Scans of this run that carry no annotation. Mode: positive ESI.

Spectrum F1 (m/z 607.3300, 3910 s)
607.3287 [100]
551.2659 [6]
495.2017 [5]
344.0924 [4]
336.1837 [5]
299.1337 [3]
298.1315 [6]
297.1291 [4]
281.1234 [19]
280.1210 [36]
279.1176 [30]
242.0681 [3]
224.0582 [4]
223.0545 [7]

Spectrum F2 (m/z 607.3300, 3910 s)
551.3193 [100]
550.2982 [56]
495.2291 [36]
494.2366 [56]
337.1617 [38]
336.1846 [54]
335.1888 [35]
298.1156 [30]
297.1012 [24]
281.0740 [22]
280.0933 [72]
279.1114 [68]
272.2080 [19]
241.0306 [27]

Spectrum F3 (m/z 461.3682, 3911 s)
443.4777 [43]
411.4354 [9]
405.4055 [4]
321.1969 [42]
307.1451 [56]
303.1385 [100]
289.2464 [93]
275.2589 [4]
155.2000 [64]
149.0307 [16]
141.0758 [68]
99.0832 [38]
85.0850 [36]
83.1190 [11]

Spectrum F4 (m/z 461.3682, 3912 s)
443.5327 [26]
405.3707 [2]
401.4712 [3]
359.3369 [3]
321.2574 [26]
307.1849 [31]
303.2226 [69]
301.2261 [4]
289.0776 [100]
193.1296 [2]
166.9980 [5]
155.1416 [51]
149.0501 [12]
141.0715 [65]

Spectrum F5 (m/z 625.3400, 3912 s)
625.3364 [14]
419.1700 [44]
418.1668 [39]
417.1638 [21]
388.1562 [13]
363.1079 [16]
362.1027 [22]
361.1020 [13]
354.1947 [11]
165.0334 [12]
159.0218 [8]
147.0220 [11]
118.0147 [17]
117.0114 [100]

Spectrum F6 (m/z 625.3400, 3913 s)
595.4442 [1]
420.0028 [1]
419.1582 [76]
418.1903 [100]
417.2028 [48]
389.1438 [1]
388.1641 [2]
387.1974 [1]
373.2630 [1]
363.1176 [9]
362.0925 [17]
361.1060 [12]
354.2307 [1]

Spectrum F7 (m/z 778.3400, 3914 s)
761.5432 [60]
760.8264 [78]
759.8608 [25]
743.7661 [29]
637.6572 [100]
535.5721 [17]
507.4445 [14]
415.3830 [17]
392.2916 [67]
391.3426 [15]
390.3447 [100]
389.2314 [32]
387.2938 [21]
364.3487 [17]

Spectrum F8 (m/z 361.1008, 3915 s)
343.0952 [3]
331.1180 [17]
305.0703 [100]
297.1935 [2]
279.1241 [31]
229.0868 [2]
225.0548 [2]
223.0556 [8]
215.1508 [4]
211.0094 [7]
165.0455 [9]
159.0210 [3]
147.0040 [16]
117.0895 [2]

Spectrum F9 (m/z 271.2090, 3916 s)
254.2556 [14]
253.1948 [6]
241.3044 [2]
239.2634 [2]
215.9375 [3]
215.1280 [100]
213.2338 [2]
199.2260 [2]
187.2025 [3]
173.1427 [2]
159.0702 [44]
158.1406 [4]
157.1182 [2]
121.0657 [9]

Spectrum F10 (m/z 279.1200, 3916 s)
261.1808 [3]
225.0532 [5]
223.0407 [100]
221.0922 [2]
215.1182 [35]
213.1226 [1]
205.0444 [13]
199.2030 [3]
197.1301 [3]
193.0245 [4]
187.0927 [7]
159.0599 [5]

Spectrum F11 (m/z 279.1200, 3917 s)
261.2158 [4]
227.0723 [1]
225.0693 [4]
223.0463 [100]
221.0975 [3]
215.1444 [37]
213.2048 [1]
205.0316 [11]
199.1411 [2]
197.1454 [3]
193.0247 [4]
187.1201 [7]
159.0886 [4]
149.0926 [1]

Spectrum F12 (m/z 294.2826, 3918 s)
277.2024 [100]
276.1692 [51]
265.2802 [68]
263.2895 [11]
259.2487 [55]
238.2337 [12]
221.2038 [14]
210.1415 [23]
196.1976 [26]
193.1740 [17]
182.1302 [42]
161.1711 [15]
147.1643 [11]
123.1434 [12]

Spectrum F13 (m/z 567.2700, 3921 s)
328.3437 [52]
327.3407 [42]
311.3172 [59]
310.3119 [40]
300.3125 [52]
299.3094 [46]
297.1285 [21]
283.2856 [55]
282.2823 [56]
259.0753 [20]
241.0650 [24]
215.1455 [100]
177.0928 [23]
159.0822 [38]

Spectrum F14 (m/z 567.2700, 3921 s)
549.4363 [31]
548.6326 [30]
511.2593 [95]
503.3131 [33]
485.3443 [24]
361.1117 [79]
328.3774 [32]
310.3401 [100]
309.3661 [60]
300.3262 [24]
297.1868 [28]
282.3134 [94]
281.3220 [67]
215.1275 [30]

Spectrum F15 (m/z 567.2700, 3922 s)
549.4838 [26]
548.7122 [37]
511.2733 [87]
503.3317 [31]
361.1060 [74]
328.3526 [31]
311.3563 [29]
310.3559 [100]
309.3637 [67]
300.3291 [24]
283.3114 [25]
282.3107 [88]
281.3292 [68]
215.1159 [29]

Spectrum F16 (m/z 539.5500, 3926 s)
328.3438 [7]
312.3205 [7]
311.3170 [20]
310.3122 [11]
301.3154 [12]
300.3126 [40]
299.3091 [25]
284.2889 [29]
283.2856 [100]
282.2825 [65]
281.2985 [17]
272.2809 [6]
255.2543 [17]
254.2514 [16]

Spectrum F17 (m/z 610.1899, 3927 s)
418.9995 [10]
415.0417 [11]
400.9892 [11]
355.0739 [100]
344.9803 [6]
299.0652 [25]
285.0130 [31]
283.2668 [3]
281.0544 [10]
239.0976 [20]
225.0456 [4]
221.0868 [23]
167.0573 [9]
149.0466 [16]

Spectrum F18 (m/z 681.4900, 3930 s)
672.2015 [8]
664.5413 [15]
663.6000 [100]
650.9533 [13]
645.6336 [18]
627.1165 [11]
622.5155 [21]
551.5609 [23]
537.5341 [49]
495.4562 [8]
465.3798 [13]
429.0549 [8]
311.3259 [9]
199.1719 [21]

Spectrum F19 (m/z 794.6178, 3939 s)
777.8633 [3]
776.7565 [3]
759.2885 [10]
729.3376 [4]
717.3732 [2]
699.3350 [11]
654.3830 [3]
653.5714 [100]
614.7688 [3]
549.5695 [4]
535.5317 [3]
523.6353 [9]
521.4923 [5]
184.0365 [88]

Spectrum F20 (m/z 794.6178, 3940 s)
777.8729 [2]
776.2883 [2]
759.3325 [9]
729.2416 [4]
717.3716 [2]
699.3224 [11]
654.4338 [3]
653.5671 [100]
614.7161 [3]
551.6274 [2]
549.5250 [5]
523.4688 [9]
521.5752 [5]
183.9719 [83]

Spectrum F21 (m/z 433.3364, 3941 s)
416.3274 [11]
415.4397 [68]
377.2281 [64]
335.3636 [9]
322.9394 [37]
320.9728 [51]
318.9648 [8]
307.1959 [37]
293.1757 [32]
289.1700 [88]
275.0984 [100]
148.9799 [31]
141.0894 [77]
127.0648 [60]

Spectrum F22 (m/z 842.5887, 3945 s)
825.8400 [4]
824.8199 [10]
823.9279 [6]
807.7924 [8]
795.7311 [2]
788.5980 [2]
787.4070 [100]
783.6293 [10]
782.6155 [4]
779.8788 [2]
731.3915 [6]
701.7003 [2]
657.7906 [5]
184.1257 [5]

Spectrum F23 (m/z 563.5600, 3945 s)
563.5578 [33]
545.5472 [5]
327.3414 [6]
325.3253 [98]
310.3143 [7]
308.2986 [98]
307.3149 [45]
299.3097 [100]
297.2941 [7]
282.2829 [99]
281.2989 [44]
280.2674 [7]
237.1151 [8]
209.1199 [4]

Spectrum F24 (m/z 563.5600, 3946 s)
545.5858 [25]
507.4210 [4]
327.3337 [3]
325.3435 [34]
309.3411 [8]
308.2919 [19]
307.3446 [100]
299.3169 [28]
297.3256 [3]
293.2053 [6]
282.2851 [21]
281.3301 [89]
279.3368 [6]
237.1305 [4]

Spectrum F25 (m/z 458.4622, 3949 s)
441.4351 [78]
440.3991 [37]
429.2474 [100]
403.1872 [16]
402.2393 [34]
400.1495 [8]
395.2900 [8]
394.2943 [9]
376.1272 [7]
350.3598 [11]
345.2207 [9]
332.3124 [9]
325.3897 [10]
220.2613 [7]

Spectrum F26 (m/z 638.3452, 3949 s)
582.2518 [100]
581.2499 [12]
526.1887 [55]
525.1848 [22]
470.1275 [7]
469.1198 [7]
394.0950 [31]
393.0913 [38]
338.0311 [18]
337.0272 [33]
310.3152 [5]
283.2650 [9]
147.1181 [8]
109.1017 [5]

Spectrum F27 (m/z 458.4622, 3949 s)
458.4643 [100]
449.4604 [6]
441.5219 [97]
440.3093 [51]
439.2374 [11]
430.2908 [11]
429.2489 [79]
402.1753 [27]
388.4586 [9]
386.8506 [16]
370.3661 [6]
326.2553 [17]
321.2787 [6]
305.2988 [7]

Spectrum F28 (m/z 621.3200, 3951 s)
603.6897 [2]
565.9870 [3]
565.2585 [100]
509.2072 [42]
453.1439 [5]
433.1600 [12]
377.0930 [2]
337.3660 [4]
335.1414 [17]
309.3101 [3]
279.0620 [4]
271.1747 [13]
241.1635 [8]
215.1104 [4]

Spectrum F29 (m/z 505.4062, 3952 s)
488.4915 [37]
487.5042 [100]
473.5769 [5]
459.5163 [4]
455.6758 [12]
449.3934 [12]
433.6824 [8]
431.5074 [5]
421.5028 [4]
365.3920 [7]
349.3696 [4]
253.2837 [4]
195.2519 [4]
165.2008 [5]

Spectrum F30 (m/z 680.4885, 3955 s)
663.8210 [64]
662.6569 [100]
644.6726 [20]
627.2067 [52]
624.3736 [25]
621.5289 [42]
608.6237 [14]
551.7106 [14]
433.3023 [15]
311.2227 [31]
310.1724 [16]
309.3259 [31]
297.2565 [23]
184.0922 [31]

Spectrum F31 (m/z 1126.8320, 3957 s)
1108.9553 [23]
1108.2584 [64]
1097.7030 [39]
1091.9594 [31]
1091.2841 [37]
1070.8091 [40]
1045.4435 [55]
899.0623 [34]
830.1060 [25]
686.6198 [42]
499.5165 [49]
498.4116 [100]
464.4810 [85]
463.3889 [41]

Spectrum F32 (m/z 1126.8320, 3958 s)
1112.5059 [30]
1109.1200 [48]
1108.2805 [95]
1091.7848 [77]
1069.8625 [31]
1068.5398 [53]
1067.7755 [100]
1061.4987 [36]
1045.8643 [47]
663.5927 [30]
499.4690 [89]
498.4436 [86]
464.4178 [58]
463.4474 [89]

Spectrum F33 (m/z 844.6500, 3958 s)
844.6559 [5]
842.2313 [4]
788.3421 [52]
763.4747 [4]
732.2778 [15]
532.3777 [4]
523.8179 [4]
460.9220 [4]
458.2595 [4]
423.1862 [4]
354.0962 [4]
286.8947 [4]
184.0752 [100]
182.1923 [30]

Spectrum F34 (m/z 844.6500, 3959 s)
827.8032 [6]
826.7848 [11]
825.9170 [8]
809.6198 [4]
789.4352 [20]
788.4310 [89]
787.3833 [23]
784.7491 [3]
732.4363 [4]
682.8013 [5]
573.6155 [7]
547.5828 [5]
184.0660 [4]
182.1580 [100]

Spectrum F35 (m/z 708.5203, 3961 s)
663.4611 [17]
607.3978 [70]
551.3345 [100]
495.2718 [60]
439.2078 [4]
185.0789 [1]
184.0756 [4]

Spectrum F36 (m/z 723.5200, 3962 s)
706.6835 [4]
705.7629 [6]
704.9879 [2]
667.4435 [2]
665.4867 [2]
664.5195 [100]
663.7402 [16]
653.6107 [1]
651.5559 [1]
608.6560 [5]
607.9677 [4]
599.5934 [13]
471.1139 [1]
467.4351 [2]

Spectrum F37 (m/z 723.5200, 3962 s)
706.6628 [3]
705.7670 [4]
704.7758 [2]
665.5660 [2]
664.5028 [100]
663.6378 [16]
651.7605 [2]
608.4427 [6]
607.4550 [2]
599.6178 [3]
577.6338 [1]
551.5048 [1]
471.0105 [2]
452.6508 [1]

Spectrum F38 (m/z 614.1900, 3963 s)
359.0696 [54]
358.0721 [47]
357.0717 [100]
356.0742 [23]
355.0732 [17]
301.0625 [30]
287.0100 [31]
285.0129 [19]
241.0944 [22]
239.0978 [16]
223.0831 [24]
221.0865 [17]
151.0436 [16]
149.0466 [29]

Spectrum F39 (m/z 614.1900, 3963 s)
597.4487 [8]
596.6877 [5]
581.1725 [12]
579.4187 [4]
419.1447 [3]
375.1248 [3]
373.1311 [5]
359.0841 [68]
358.0921 [46]
357.0948 [100]
356.0855 [22]
355.0929 [16]
283.0708 [6]
223.1184 [4]

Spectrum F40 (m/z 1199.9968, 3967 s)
1182.1395 [12]
1143.9246 [10]
1139.2002 [5]
1123.3065 [6]
1101.9272 [10]
1084.7279 [6]
1046.9294 [9]
1046.0790 [6]
937.8165 [8]
926.6522 [10]
839.6172 [8]
760.5994 [7]
537.6315 [100]
318.1764 [8]

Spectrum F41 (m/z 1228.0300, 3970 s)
1210.9972 [3]
1210.1151 [10]
1192.6482 [7]
1191.0374 [3]
1163.8087 [4]
974.6534 [3]
916.2993 [3]
914.7977 [5]
858.6393 [3]
795.9152 [3]
565.6908 [100]
564.5800 [8]
547.6443 [3]
310.3705 [5]

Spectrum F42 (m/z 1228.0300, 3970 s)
1210.1414 [4]
1193.3406 [15]
1191.0927 [5]
1171.8090 [4]
1163.3649 [6]
1096.5070 [5]
1055.7662 [4]
867.4077 [5]
813.8462 [5]
677.7467 [6]
565.6899 [100]
564.5765 [4]
309.3223 [7]
281.2876 [6]

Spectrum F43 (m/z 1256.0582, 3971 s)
1238.0826 [100]
1209.6356 [28]
1021.3022 [37]
1018.4261 [39]
1015.4336 [11]
1008.1471 [9]
1001.9612 [41]
885.7952 [26]
761.6708 [31]
661.6381 [21]
406.4152 [17]

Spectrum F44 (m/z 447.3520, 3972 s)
307.2596 [36]
289.1301 [100]
149.0645 [7]
141.1196 [67]
99.1134 [15]

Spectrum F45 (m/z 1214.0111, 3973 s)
1196.9630 [11]
1196.1802 [39]
1189.0167 [9]
1184.9224 [10]
1179.2212 [6]
1148.9753 [7]
1146.3253 [9]
979.8599 [9]
853.5238 [8]
780.8539 [7]
605.5356 [12]
552.3108 [8]
551.6511 [100]
267.3341 [8]

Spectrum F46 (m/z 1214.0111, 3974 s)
1197.0214 [21]
1196.0918 [20]
1184.5353 [6]
1149.0558 [5]
853.6904 [7]
797.6910 [5]
601.3699 [5]
593.8806 [6]
551.6774 [100]
550.6494 [8]
548.6899 [6]
310.9708 [5]
296.7033 [5]
281.3012 [7]

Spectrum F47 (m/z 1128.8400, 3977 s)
1111.4808 [12]
1110.5171 [8]
1093.0951 [9]
1084.5521 [11]
1070.9653 [11]
1065.9949 [11]
972.8419 [9]
935.7893 [11]
832.2550 [9]
663.6028 [8]
607.5135 [11]
498.4080 [10]
466.5189 [70]
465.5123 [100]

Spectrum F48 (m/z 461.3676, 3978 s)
444.4717 [7]
443.5190 [42]
419.4363 [4]
321.2054 [28]
307.2397 [38]
303.1543 [83]
302.1988 [6]
289.1023 [100]
167.0316 [6]
155.0997 [52]
149.0435 [12]
141.1443 [66]
113.0919 [6]
99.1222 [36]

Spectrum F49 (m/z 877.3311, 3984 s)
860.7975 [24]
859.8430 [100]
842.6183 [11]
841.7797 [19]
821.6191 [18]
817.0538 [13]
606.6166 [17]
605.5754 [24]
604.6049 [16]
603.6378 [33]
578.6369 [24]
577.5516 [78]
311.3647 [13]
309.3260 [18]

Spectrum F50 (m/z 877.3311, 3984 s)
860.6259 [56]
859.7632 [89]
858.7637 [19]
842.7842 [36]
841.8251 [15]
817.7596 [14]
620.5376 [12]
604.6185 [26]
603.7000 [35]
592.7006 [13]
579.5504 [18]
578.6796 [91]
577.7081 [100]
309.3006 [18]

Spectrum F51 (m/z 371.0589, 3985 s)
355.0977 [20]
353.1136 [19]
328.9894 [100]
311.0435 [9]
295.0249 [9]
287.0390 [2]
268.7972 [3]
259.2348 [6]
241.2738 [2]
237.1805 [2]
202.9037 [3]
194.9875 [20]
161.0000 [2]
128.9761 [3]

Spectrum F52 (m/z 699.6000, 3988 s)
682.3809 [16]
681.5981 [52]
643.4511 [3]
447.2769 [3]
429.9714 [3]
429.3332 [100]
385.3640 [2]
375.3358 [14]
357.2735 [40]
339.7610 [2]
325.3623 [6]
323.3121 [8]
305.3790 [2]
269.2682 [5]

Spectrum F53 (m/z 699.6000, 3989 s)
682.4067 [14]
681.6847 [43]
681.0214 [7]
643.3707 [2]
447.1772 [4]
429.3094 [100]
385.2540 [3]
375.2873 [14]
357.2679 [48]
342.0350 [2]
325.3530 [5]
324.3822 [4]
323.3262 [9]
269.2615 [5]

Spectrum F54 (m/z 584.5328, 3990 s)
567.4556 [86]
566.5204 [100]
549.5287 [23]
548.7194 [10]
521.5925 [14]
512.6021 [11]
511.9008 [9]
507.5606 [21]
479.5525 [11]
476.4085 [74]
475.5198 [14]
423.4841 [11]
313.2570 [61]
311.2675 [17]

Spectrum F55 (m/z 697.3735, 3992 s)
681.2845 [2]
680.3361 [68]
679.0719 [8]
678.1248 [3]
641.5435 [3]
339.9898 [26]
323.3786 [100]
322.3671 [3]
305.3080 [23]
209.2661 [1]
151.1677 [1]

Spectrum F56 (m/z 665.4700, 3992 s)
665.4623 [5]
648.5493 [2]
609.4054 [37]
608.4025 [8]
553.3419 [100]
552.3390 [45]
551.3338 [4]
497.2786 [90]
496.2757 [62]
495.2696 [13]
444.7631 [1]
441.2134 [9]
440.2124 [9]
439.2088 [2]

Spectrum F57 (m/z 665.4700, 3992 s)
648.6609 [1]
647.6693 [2]
630.6682 [3]
610.0829 [4]
609.4319 [100]
608.5282 [24]
607.6665 [2]
553.4188 [15]
552.4299 [7]
551.4856 [1]

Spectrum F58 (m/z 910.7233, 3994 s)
893.8240 [57]
892.8527 [100]
875.7693 [32]
869.4823 [21]
854.7386 [19]
852.9452 [20]
851.5876 [27]
850.8547 [25]
847.8760 [20]
825.1738 [23]
816.4628 [24]
693.8667 [19]
648.6405 [22]
616.4689 [18]

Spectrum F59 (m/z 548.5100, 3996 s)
531.5229 [26]
530.5764 [86]
493.3270 [5]
475.3810 [66]
464.4904 [3]
419.2977 [5]
310.3645 [10]
292.2967 [4]
284.2991 [68]
282.9611 [3]
282.2958 [100]
265.3134 [13]
264.3131 [17]
247.3027 [5]

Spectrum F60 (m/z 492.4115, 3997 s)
475.5261 [5]
474.5194 [31]
473.5253 [2]
447.3202 [84]
441.4946 [2]
437.1463 [1]
436.4265 [2]
380.4079 [1]
289.1031 [2]
283.0901 [2]
282.2290 [100]
265.2273 [9]
247.1853 [4]
228.1996 [52]

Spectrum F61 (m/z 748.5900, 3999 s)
731.5117 [1]
730.7419 [5]
621.3699 [1]
608.5482 [1]
607.5909 [100]
606.6584 [12]
605.6517 [7]
492.4076 [1]
364.2994 [3]
311.2430 [1]
184.9247 [3]
183.9955 [82]

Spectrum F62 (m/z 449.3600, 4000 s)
431.4795 [100]
430.4280 [9]
421.3784 [8]
413.4771 [14]
393.3125 [6]
309.2848 [24]
308.3081 [20]
291.1693 [62]
290.1738 [63]
289.1514 [25]
143.1746 [10]
142.1427 [45]
141.1116 [51]
85.1079 [16]

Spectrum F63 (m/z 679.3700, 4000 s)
661.4633 [8]
605.3800 [7]
604.0979 [6]
523.3821 [4]
434.0897 [4]
320.2745 [4]
300.1731 [4]
185.0791 [15]
184.0753 [100]
175.7827 [5]
163.1690 [5]
133.0868 [7]

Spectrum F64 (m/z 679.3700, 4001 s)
662.4388 [50]
661.4555 [100]
623.5231 [13]
619.5083 [9]
607.5964 [28]
505.5793 [8]
451.4799 [12]
423.4573 [18]
422.4007 [8]
396.3065 [11]
395.3384 [9]
310.3407 [12]
185.1054 [11]
184.1830 [25]

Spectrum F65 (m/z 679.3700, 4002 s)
662.5446 [61]
661.6129 [100]
660.8597 [59]
643.6844 [13]
623.4651 [38]
619.5801 [17]
607.6122 [12]
550.6783 [13]
451.5226 [19]
423.4981 [17]
409.4310 [21]
395.4187 [40]
310.3734 [16]
184.0726 [34]

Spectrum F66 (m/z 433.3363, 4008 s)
416.2929 [6]
415.4526 [50]
377.0885 [31]
322.9323 [20]
320.9315 [46]
307.1877 [28]
293.1781 [30]
289.1121 [99]
275.0687 [100]
148.9685 [22]
141.0669 [79]
127.0763 [59]
99.1017 [21]
85.0903 [41]

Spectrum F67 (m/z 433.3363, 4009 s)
416.3670 [11]
415.4313 [50]
377.1108 [41]
333.3156 [5]
322.9068 [31]
321.0456 [37]
307.1746 [38]
293.1379 [35]
289.1198 [100]
275.1437 [100]
274.1019 [5]
148.9726 [23]
141.1386 [67]
127.0617 [65]

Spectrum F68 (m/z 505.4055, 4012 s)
488.3471 [31]
487.5116 [100]
486.7712 [11]
474.2183 [5]
469.4901 [12]
450.3402 [6]
444.1507 [6]
433.4736 [8]
421.4993 [7]
418.3590 [5]
265.2505 [6]
240.2686 [7]
235.2162 [8]
179.1775 [7]

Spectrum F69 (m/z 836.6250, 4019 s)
819.8728 [8]
818.8323 [7]
777.7223 [9]
776.6505 [17]
651.6390 [7]
577.5759 [6]
565.5742 [11]
564.5544 [4]
563.6499 [12]
551.6390 [5]
549.5331 [5]
537.5204 [8]
437.4745 [4]
184.0364 [100]

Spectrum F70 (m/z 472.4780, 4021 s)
455.3813 [82]
454.4256 [100]
437.4679 [10]
427.2504 [8]
417.2408 [6]
415.7818 [6]
413.3120 [12]
412.3231 [22]
409.5007 [12]
390.3469 [6]
351.2286 [7]
342.4034 [6]
311.3746 [8]
233.2413 [5]

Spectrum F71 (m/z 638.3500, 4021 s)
582.2522 [100]
581.2507 [14]
526.1896 [15]
525.1804 [4]
451.4516 [3]
394.0965 [3]
393.0892 [4]
337.0189 [2]
327.0604 [2]
311.2977 [65]
285.8127 [2]
283.2664 [64]
229.8154 [2]
115.0401 [3]

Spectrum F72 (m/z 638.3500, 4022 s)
621.6256 [27]
620.8420 [23]
619.7252 [5]
593.6892 [3]
582.3253 [100]
581.3965 [16]
580.7097 [46]
579.6763 [12]
565.7352 [5]
526.3071 [3]
452.5191 [4]
451.5291 [10]
311.2924 [42]
283.2881 [35]

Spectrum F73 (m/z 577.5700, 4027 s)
560.5920 [100]
559.6052 [93]
505.5512 [17]
487.5302 [12]
312.3350 [10]
311.3500 [12]
307.3549 [7]
296.3227 [12]
295.3158 [34]
294.3152 [27]
293.3422 [18]
284.3209 [10]
283.3288 [17]
282.3250 [14]

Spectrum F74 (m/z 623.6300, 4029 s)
565.5722 [7]
511.1980 [5]
417.1637 [100]
387.1531 [19]
371.2022 [11]
361.1007 [41]
353.1917 [20]
331.0889 [9]
327.3383 [5]
323.1800 [10]
215.0859 [7]
165.0333 [8]
147.0219 [6]
117.0113 [51]

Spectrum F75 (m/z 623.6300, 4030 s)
605.4120 [3]
567.2385 [7]
566.2842 [2]
565.5733 [13]
511.2162 [2]
417.9201 [2]
417.1409 [100]
387.1482 [2]
361.0762 [15]
353.2340 [2]

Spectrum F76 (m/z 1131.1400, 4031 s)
1122.7668 [50]
1114.0044 [35]
1113.2936 [100]
1112.3679 [33]
1101.6525 [27]
1095.8517 [59]
1084.1411 [27]
874.9060 [32]
818.6350 [68]
717.6506 [32]
566.7239 [27]
565.5990 [58]
527.5378 [29]
468.7088 [29]

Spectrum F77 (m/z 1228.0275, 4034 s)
1210.0414 [9]
1192.3860 [9]
1169.9661 [9]
1151.3107 [7]
1131.1068 [9]
1108.1355 [11]
1056.9901 [13]
888.8347 [9]
667.9891 [9]
639.4736 [9]
565.6334 [100]
547.5411 [8]
397.4068 [11]
309.3502 [10]

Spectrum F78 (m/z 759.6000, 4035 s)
314.3087 [8]
310.3130 [1]
299.0653 [1]
282.2804 [1]
195.0383 [100]
185.0788 [2]
184.0755 [83]
152.9913 [2]
149.0462 [1]
134.9801 [3]
125.0012 [5]
116.9693 [61]
98.9855 [1]

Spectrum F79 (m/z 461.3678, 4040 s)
444.4241 [5]
443.4071 [36]
425.3913 [3]
389.3568 [3]
321.2964 [34]
307.1553 [41]
303.2354 [76]
302.2029 [5]
289.0771 [100]
167.0138 [4]
155.1463 [49]
148.9669 [15]
141.0924 [76]
85.0857 [34]

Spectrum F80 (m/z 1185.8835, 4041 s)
1171.9832 [29]
1169.3506 [20]
1168.2548 [100]
1167.3784 [21]
1151.2620 [19]
1126.5292 [29]
1123.2771 [22]
1009.0211 [15]
889.2672 [17]
871.8384 [18]
794.7030 [15]
642.6584 [18]
565.5432 [23]
309.2989 [16]

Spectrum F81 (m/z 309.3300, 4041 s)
309.3301 [100]
309.2725 [1]
309.2551 [1]
309.2388 [1]
309.2219 [1]
309.2063 [1]
308.2969 [1]

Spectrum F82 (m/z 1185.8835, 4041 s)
1169.1272 [31]
1168.2096 [100]
1167.2100 [26]
1155.3895 [28]
1097.1815 [13]
867.4470 [17]
836.8257 [20]
767.9534 [19]
736.8053 [26]
653.5284 [23]
578.5946 [16]
565.6155 [32]
447.5176 [16]
397.2399 [14]

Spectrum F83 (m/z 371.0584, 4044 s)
355.0806 [18]
353.0773 [17]
352.2622 [2]
328.9834 [100]
313.0105 [2]
310.9444 [8]
294.9312 [10]
268.8830 [3]
259.1714 [5]
241.1020 [2]
237.0577 [2]
194.9965 [19]
160.9548 [2]
147.1274 [2]

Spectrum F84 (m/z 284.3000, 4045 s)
267.2725 [100]
266.3188 [35]
265.3009 [3]
249.2579 [41]
230.2054 [3]
224.2586 [6]
214.2677 [3]
178.1366 [3]
170.2157 [4]
164.1707 [3]
158.1788 [8]
150.1683 [2]
137.1491 [2]
111.1396 [2]

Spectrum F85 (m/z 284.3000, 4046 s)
284.3015 [23]
267.2497 [100]
266.2592 [44]
249.2419 [41]
248.2643 [19]
247.2975 [5]
242.3009 [4]
230.2578 [4]
227.1628 [5]
224.1555 [6]
214.0885 [5]
172.2135 [3]
158.1833 [8]
102.0947 [5]

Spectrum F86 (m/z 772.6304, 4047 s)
755.6592 [2]
754.7937 [4]
753.8876 [1]
737.7855 [1]
631.7107 [15]
508.4282 [3]
369.1825 [1]
295.1915 [2]
221.1100 [2]
185.1223 [1]
184.0621 [100]

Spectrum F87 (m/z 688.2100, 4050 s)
431.0926 [22]
363.0283 [36]
362.0295 [44]
361.0303 [100]
360.0333 [34]
359.0354 [29]
358.0721 [21]
357.0721 [53]
343.0196 [30]
239.0975 [21]
225.0459 [28]
223.0826 [21]
221.0868 [27]
149.0466 [38]

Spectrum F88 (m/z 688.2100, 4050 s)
433.1001 [89]
432.1180 [68]
431.1429 [100]
430.1143 [26]
429.1245 [15]
359.0719 [11]
358.0766 [10]
357.1780 [23]
356.1353 [8]
355.1256 [7]
345.0633 [7]
344.0163 [8]
343.1154 [16]
340.9914 [6]

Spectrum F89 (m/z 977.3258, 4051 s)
959.8865 [87]
958.9458 [36]
921.6913 [100]
919.3545 [49]
917.7916 [42]
875.7091 [35]
827.4535 [33]
755.3805 [26]
752.3770 [37]
746.7456 [38]
725.4626 [29]
619.8707 [27]
560.5525 [29]
493.4253 [28]

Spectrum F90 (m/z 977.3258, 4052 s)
969.0402 [48]
959.9901 [100]
958.9319 [87]
921.7715 [50]
920.7300 [83]
919.7306 [27]
918.8629 [27]
914.2869 [28]
851.6237 [27]
847.6820 [31]
725.9423 [36]
666.5759 [24]
665.6257 [31]
507.6175 [26]

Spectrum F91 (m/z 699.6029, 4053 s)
682.5605 [2]
681.5799 [49]
552.5629 [7]
447.3399 [3]
430.0156 [3]
429.3288 [100]
428.2272 [1]
426.3120 [4]
425.3789 [2]
411.3056 [2]
385.4024 [3]
375.3335 [18]
357.3014 [49]
269.2364 [5]

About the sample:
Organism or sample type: Mus musculus
Acquired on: LTQ Orbitrap Velos
Preparation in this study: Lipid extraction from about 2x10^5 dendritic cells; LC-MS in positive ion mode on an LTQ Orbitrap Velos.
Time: 24 h
Treatment: mock inoculum
Material: dendritic cells
Method: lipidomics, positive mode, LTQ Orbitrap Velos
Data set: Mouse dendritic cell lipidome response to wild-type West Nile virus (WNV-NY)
